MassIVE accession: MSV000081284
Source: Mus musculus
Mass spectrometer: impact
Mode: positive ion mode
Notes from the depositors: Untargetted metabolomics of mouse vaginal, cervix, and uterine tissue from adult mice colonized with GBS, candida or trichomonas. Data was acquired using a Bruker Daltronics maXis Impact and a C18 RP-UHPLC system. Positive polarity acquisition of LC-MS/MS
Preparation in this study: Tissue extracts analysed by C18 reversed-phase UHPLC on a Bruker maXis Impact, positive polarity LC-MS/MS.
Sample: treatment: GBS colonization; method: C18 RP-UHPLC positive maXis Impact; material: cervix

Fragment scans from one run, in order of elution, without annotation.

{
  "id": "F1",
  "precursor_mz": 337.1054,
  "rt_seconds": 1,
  "mass_to_charge": [260.913, 269.921, 272.889, 276.910, 278.906, 290.897, 294.920, 295.917, 296.916, 299.907, 305.884, 308.909, 312.931, 313.933, 314.924, 317.935, 326.916, 331.218, 337.105],
  "h": [72, 89, 55, 308, 54, 209, 1000, 136, 107, 168, 49, 241, 651, 90, 74, 75, 77, 115, 285]
}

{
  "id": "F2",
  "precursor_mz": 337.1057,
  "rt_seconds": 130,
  "mass_to_charge": [258.903, 269.919, 276.908, 278.918, 290.900, 291.899, 294.919, 295.914, 296.898, 297.905, 299.909, 304.945, 306.903, 308.907, 312.929, 313.927, 314.929, 317.928, 320.896, 331.219, 337.106],
  "h": [90, 185, 320, 61, 240, 107, 1000, 230, 64, 101, 150, 61, 61, 369, 893, 98, 96, 60, 63, 89, 235]
}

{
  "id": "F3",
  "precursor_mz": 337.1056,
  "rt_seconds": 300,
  "mass_to_charge": [116.073, 125.109, 142.087, 154.136, 166.134, 202.113, 208.146, 226.156, 227.159, 248.943, 258.900, 276.905, 288.898, 290.900, 291.899, 294.921, 299.905, 308.907, 312.930, 313.930, 314.933, 337.107],
  "h": [62, 57, 114, 73, 153, 37, 60, 1000, 114, 50, 43, 75, 36, 78, 34, 230, 53, 174, 228, 33, 71, 112]
}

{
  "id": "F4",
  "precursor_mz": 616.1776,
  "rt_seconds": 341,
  "mass_to_charge": [498.149, 540.007, 543.157, 555.168, 556.174, 557.164, 558.010, 558.167, 559.171, 560.168, 614.182, 616.178],
  "h": [12, 11, 6, 26, 6, 292, 5, 123, 22, 5, 70, 1000]
}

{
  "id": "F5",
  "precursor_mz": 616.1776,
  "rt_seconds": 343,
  "mass_to_charge": [498.149, 543.148, 555.170, 556.173, 557.164, 558.166, 559.171, 614.182, 616.178],
  "h": [11, 7, 23, 9, 317, 115, 26, 75, 1000]
}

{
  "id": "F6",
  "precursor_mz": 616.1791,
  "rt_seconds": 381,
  "mass_to_charge": [184.079, 393.965, 530.232, 540.004, 557.164, 558.021, 558.170, 614.177, 616.178],
  "h": [38, 39, 35, 55, 350, 45, 92, 100, 1000]
}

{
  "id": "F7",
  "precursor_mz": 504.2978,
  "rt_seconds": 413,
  "mass_to_charge": [102.092, 142.085, 146.971, 184.077, 206.072, 222.041, 283.265, 284.268, 285.273, 341.307, 380.315, 381.320, 504.296],
  "h": [93, 15, 10, 16, 12, 16, 1000, 235, 18, 12, 55, 19, 229]
}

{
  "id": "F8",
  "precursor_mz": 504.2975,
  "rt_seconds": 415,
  "mass_to_charge": [102.092, 142.085, 146.972, 222.042, 283.264, 284.268, 285.271, 380.315, 381.316, 504.297],
  "h": [109, 20, 11, 15, 1000, 235, 17, 61, 20, 272]
}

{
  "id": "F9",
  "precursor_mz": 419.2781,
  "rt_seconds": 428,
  "mass_to_charge": [155.069, 184.073, 293.137, 297.202, 297.280, 298.285, 299.289, 330.885, 333.172, 339.224, 343.200, 416.327, 416.375, 417.375, 419.278],
  "h": [10, 19, 37, 9, 604, 202, 18, 18, 18, 13, 14, 11, 43, 19, 1000]
}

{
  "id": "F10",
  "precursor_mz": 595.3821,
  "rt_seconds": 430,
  "mass_to_charge": [115.039, 184.074, 297.282, 341.304, 455.338, 456.343, 518.316, 595.383],
  "h": [30, 113, 36, 48, 193, 54, 50, 1000]
}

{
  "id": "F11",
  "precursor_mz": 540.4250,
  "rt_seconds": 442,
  "mass_to_charge": [81.069, 86.095, 102.092, 104.108, 123.117, 124.121, 128.107, 184.074, 185.078, 283.265, 284.269, 300.292, 340.322, 341.325, 342.328, 355.319, 366.336, 422.393, 538.389, 540.426],
  "h": [28, 27, 118, 26, 187, 29, 21, 369, 22, 323, 44, 39, 1000, 247, 35, 23, 48, 22, 112, 270]
}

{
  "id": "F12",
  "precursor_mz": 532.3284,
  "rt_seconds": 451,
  "mass_to_charge": [102.092, 103.095, 142.086, 146.973, 222.041, 311.295, 312.299, 313.303, 408.347, 409.347, 532.328],
  "h": [111, 12, 16, 11, 17, 1000, 235, 23, 62, 23, 364]
}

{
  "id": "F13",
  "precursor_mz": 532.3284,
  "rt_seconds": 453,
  "mass_to_charge": [102.092, 142.085, 206.070, 222.042, 311.296, 312.299, 313.300, 408.345, 409.351, 532.330],
  "h": [120, 17, 13, 20, 1000, 237, 26, 64, 12, 323]
}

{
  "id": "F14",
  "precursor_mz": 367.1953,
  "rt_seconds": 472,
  "mass_to_charge": [123.014, 187.065, 193.038, 227.058, 267.091, 311.191, 365.145, 367.196],
  "h": [55, 48, 38, 39, 48, 48, 37, 1000]
}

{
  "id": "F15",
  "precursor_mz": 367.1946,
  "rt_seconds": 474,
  "mass_to_charge": [123.015, 209.050, 227.062, 300.887, 338.240, 356.250, 367.194],
  "h": [37, 57, 42, 48, 208, 83, 1000]
}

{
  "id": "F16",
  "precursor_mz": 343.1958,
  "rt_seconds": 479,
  "mass_to_charge": [141.020, 146.994, 151.041, 184.036, 184.075, 207.054, 211.066, 223.070, 325.187, 343.196],
  "h": [28, 29, 26, 29, 44, 27, 41, 34, 27, 1000]
}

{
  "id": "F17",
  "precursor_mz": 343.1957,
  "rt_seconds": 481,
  "mass_to_charge": [95.086, 115.979, 123.012, 129.994, 141.026, 155.037, 193.056, 201.042, 202.050, 211.064, 229.071, 241.073, 264.271, 283.264, 319.194, 321.230, 337.204, 338.209, 339.213, 340.235, 341.267, 343.196],
  "h": [37, 35, 34, 41, 42, 43, 45, 58, 59, 59, 35, 37, 42, 49, 111, 84, 326, 89, 33, 39, 35, 1000]
}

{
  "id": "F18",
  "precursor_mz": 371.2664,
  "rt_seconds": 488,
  "mass_to_charge": [104.109, 109.098, 162.950, 180.957, 184.073, 198.970, 216.981, 234.987, 240.031, 258.043, 261.160, 264.271, 311.296, 312.299, 313.304, 362.260, 362.762, 364.252, 369.210, 369.298, 371.262],
  "h": [33, 17, 43, 100, 24, 92, 145, 16, 25, 48, 16, 103, 1000, 198, 32, 36, 34, 22, 52, 101, 43]
}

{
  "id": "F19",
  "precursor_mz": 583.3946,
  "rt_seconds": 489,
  "mass_to_charge": [184.077, 498.802, 519.258, 558.029, 583.395],
  "h": [45, 45, 46, 73, 1000]
}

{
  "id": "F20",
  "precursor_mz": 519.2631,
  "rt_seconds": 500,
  "mass_to_charge": [104.107, 180.960, 184.075, 198.971, 216.980, 258.042, 264.272, 313.205, 331.218, 359.242, 362.261, 362.762, 371.266, 371.768, 380.271, 380.771, 517.384, 517.422, 519.262],
  "h": [12, 8, 7, 8, 13, 11, 26, 8, 11, 7, 61, 12, 124, 55, 50, 8, 9, 7, 1000]
}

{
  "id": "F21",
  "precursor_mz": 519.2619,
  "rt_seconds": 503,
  "mass_to_charge": [86.097, 216.980, 246.981, 258.045, 264.272, 313.091, 331.214, 362.260, 362.762, 371.222, 371.265, 371.765, 372.279, 380.271, 380.772, 436.204, 490.359, 516.349, 516.397, 517.385, 519.262],
  "h": [12, 19, 11, 13, 25, 11, 12, 73, 23, 11, 141, 41, 12, 53, 18, 14, 10, 10, 51, 19, 1000]
}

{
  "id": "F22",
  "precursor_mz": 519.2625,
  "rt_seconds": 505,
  "mass_to_charge": [184.074, 216.979, 228.969, 258.043, 264.271, 313.099, 331.214, 359.250, 362.263, 362.761, 363.271, 371.268, 371.767, 372.268, 380.271, 380.763, 389.273, 516.325, 516.396, 517.365, 517.399, 519.261],
  "h": [29, 22, 10, 27, 49, 10, 13, 15, 101, 46, 12, 169, 58, 22, 81, 27, 11, 15, 40, 13, 21, 1000]
}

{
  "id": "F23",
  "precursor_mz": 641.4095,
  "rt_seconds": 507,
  "mass_to_charge": [261.159, 339.218, 357.229, 362.266, 362.771, 363.266, 371.265, 371.763, 372.276, 380.270, 380.776, 389.281, 639.392, 641.409],
  "h": [18, 25, 19, 39, 34, 20, 131, 47, 26, 59, 27, 25, 172, 1000]
}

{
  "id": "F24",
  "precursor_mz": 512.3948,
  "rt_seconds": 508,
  "mass_to_charge": [104.106, 184.075, 198.968, 216.980, 240.034, 248.150, 253.145, 258.043, 261.157, 264.267, 265.270, 362.262, 362.762, 371.267, 371.769, 372.264, 380.272, 380.772, 389.273, 436.216],
  "h": [61, 95, 93, 103, 83, 55, 77, 106, 71, 329, 83, 537, 328, 1000, 476, 116, 377, 146, 85, 71]
}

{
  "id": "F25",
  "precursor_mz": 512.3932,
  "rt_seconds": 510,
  "mass_to_charge": [162.947, 180.960, 184.073, 198.966, 216.978, 240.032, 248.153, 258.045, 261.155, 262.152, 264.271, 265.273, 362.262, 362.760, 371.265, 371.768, 372.268, 380.271, 380.772, 382.778, 436.209, 509.584],
  "h": [69, 52, 42, 126, 110, 99, 55, 151, 64, 47, 199, 50, 436, 117, 1000, 394, 90, 243, 135, 46, 70, 50]
}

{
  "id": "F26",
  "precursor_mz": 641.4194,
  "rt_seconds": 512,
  "mass_to_charge": [283.267, 311.298, 339.220, 357.234, 430.846, 639.342, 639.395, 641.425],
  "h": [26, 34, 69, 37, 26, 30, 221, 1000]
}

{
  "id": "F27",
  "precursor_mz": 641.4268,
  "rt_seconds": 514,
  "mass_to_charge": [184.073, 390.856, 639.395, 641.434],
  "h": [25, 33, 51, 1000]
}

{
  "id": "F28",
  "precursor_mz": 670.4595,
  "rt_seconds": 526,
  "mass_to_charge": [184.074, 283.262, 311.253, 311.298, 670.456],
  "h": [31, 23, 22, 30, 1000]
}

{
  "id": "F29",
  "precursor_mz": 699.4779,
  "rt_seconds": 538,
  "mass_to_charge": [184.074, 185.082, 311.295, 312.294, 329.246, 664.443, 696.472, 696.594, 696.656, 697.445, 697.656, 699.477],
  "h": [657, 37, 436, 84, 23, 30, 35, 29, 134, 32, 77, 1000]
}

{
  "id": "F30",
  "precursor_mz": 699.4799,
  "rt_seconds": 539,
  "mass_to_charge": [117.092, 125.001, 184.075, 226.951, 311.296, 312.301, 329.241, 633.158, 634.157, 696.450, 696.654, 697.651, 699.479],
  "h": [21, 32, 562, 50, 477, 109, 48, 21, 22, 22, 116, 32, 1000]
}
